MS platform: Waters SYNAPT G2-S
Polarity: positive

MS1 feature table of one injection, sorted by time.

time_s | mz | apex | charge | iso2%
612 | 340.975 | 4.1e2 | - | -
612 | 211.026 | 4.0e2 | - | -
612 | 703.466 | 3.9e2 | - | -
613 | 258.028 | 1.4e3 | - | -
613 | 359.013 | 1.1e3 | - | -
613 | 466.955 | 1.1e3 | 1 | -
613 | 278.026 | 1.0e3 | - | -
613 | 171.033 | 8.4e2 | - | -
613 | 491.031 | 7.4e2 | - | -
613 | 143.038 | 7.3e2 | - | -
613 | 197.011 | 7.3e2 | - | -
613 | 184.074 | 7.1e2 | - | -
613 | 208.969 | 6.3e2 | - | -
613 | 583.078 | 5.4e2 | 2 | -
613 | 211.045 | 5.4e2 | - | -
613 | 513.986 | 5.2e2 | - | -
613 | 277.003 | 5.0e2 | - | -
613 | 171.044 | 4.8e2 | - | -
613 | 197.995 | 3.7e2 | - | -
615 | 487.564 | 4.6e2 | - | -
615 | 129.021 | 3.7e2 | - | -
616 | 643.107 | 1.2e3 | - | -
616 | 491.022 | 9.1e2 | - | -
616 | 196.014 | 6.9e2 | - | -
617 | 715.186 | 1.4e3 | 1 | -
617 | 489.034 | 1.4e3 | 1 | -
617 | 241.103 | 9.6e2 | - | -
617 | 759.125 | 5.1e2 | - | -
617 | 110.060 | 4.9e2 | - | -
617 | 426.975 | 4.9e2 | - | -
617 | 223.093 | 4.6e2 | - | -
617 | 193.015 | 4.2e2 | - | -
618 | 147.113 | 8.0e2 | - | -
618 | 170.030 | 7.2e2 | - | -
618 | 323.005 | 6.6e2 | - | -
618 | 400.996 | 5.8e2 | - | -
618 | 512.998 | 5.1e2 | - | -
618 | 740.157 | 4.2e2 | - | -
618 | 211.092 | 4.0e2 | - | -
618 | 180.102 | 3.7e2 | - | -
619 | 255.133 | 1.2e3 | - | -
619 | 394.972 | 6.1e2 | - | -
619 | 331.148 | 5.6e2 | - | -
619 | 322.998 | 5.1e2 | - | -
619 | 211.009 | 4.5e2 | - | -
619 | 179.991 | 4.5e2 | - | -
619 | 175.996 | 3.8e2 | - | -
619 | 764.938 | 3.8e2 | - | -
619 | 644.106 | 3.7e2 | - | -
620 | 545.128 | 6.6e2 | - | -
620 | 446.985 | 5.8e2 | - | -
620 | 347.121 | 5.0e2 | - | -
620 | 143.969 | 4.8e2 | - | -
620 | 335.951 | 4.5e2 | - | -
620 | 196.009 | 4.2e2 | - | -
621 | 429.111 | 1.1e3 | 1 | -
622 | 294.970 | 7.6e2 | - | -
622 | 120.954 | 7.5e2 | - | -
622 | 434.927 | 3.9e2 | - | -
622 | 452.982 | 3.8e2 | - | -
623 | 297.009 | 7.1e2 | - | -
623 | 180.986 | 5.1e2 | - | -
623 | 834.223 | 3.9e2 | - | -
623 | 167.031 | 3.7e2 | - | -
624 | 262.139 | 8.9e2 | - | -
624 | 252.134 | 8.7e2 | - | -
624 | 350.935 | 6.1e2 | - | -
624 | 450.985 | 5.6e2 | - | -
625 | 403.153 | 6.9e2 | - | -
626 | 144.138 | 4.1e2 | - | -
627 | 298.995 | 1.1e3 | - | -
627 | 277.033 | 7.6e2 | - | -
627 | 125.010 | 4.0e2 | - | -
628 | 334.964 | 5.0e2 | - | -
629 | 246.134 | 4.3e2 | - | -
631 | 159.113 | 5.9e2 | - | -
632 | 361.109 | 9.1e2 | - | -
632 | 389.130 | 5.8e2 | - | -
632 | 260.196 | 5.3e2 | - | -
632 | 209.128 | 5.3e2 | - | -
632 | 233.149 | 4.6e2 | - | -
633 | 343.123 | 1.7e3 | - | -
633 | 407.102 | 4.9e2 | - | -
633 | 467.124 | 4.9e2 | - | -
634 | 813.332 | 1.1e3 | 1 | -
634 | 788.168 | 8.2e2 | 1 | -
634 | 145.050 | 6.9e2 | - | -
634 | 189.178 | 4.6e2 | - | -
635 | 171.149 | 1.2e3 | - | -
636 | 284.330 | 1.1e3 | 1 | -
636 | 240.232 | 3.7e2 | - | -
638 | 459.474 | 6.7e2 | - | -
638 | 267.133 | 4.4e2 | - | -
639 | 156.066 | 4.9e2 | - | -
639 | 388.393 | 4.4e2 | - | -
639 | 255.103 | 4.2e2 | - | -
639 | 612.174 | 4.0e2 | - | -
640 | 218.930 | 6.9e2 | - | -
640 | 316.906 | 6.0e2 | - | -
640 | 334.960 | 4.9e2 | - | -
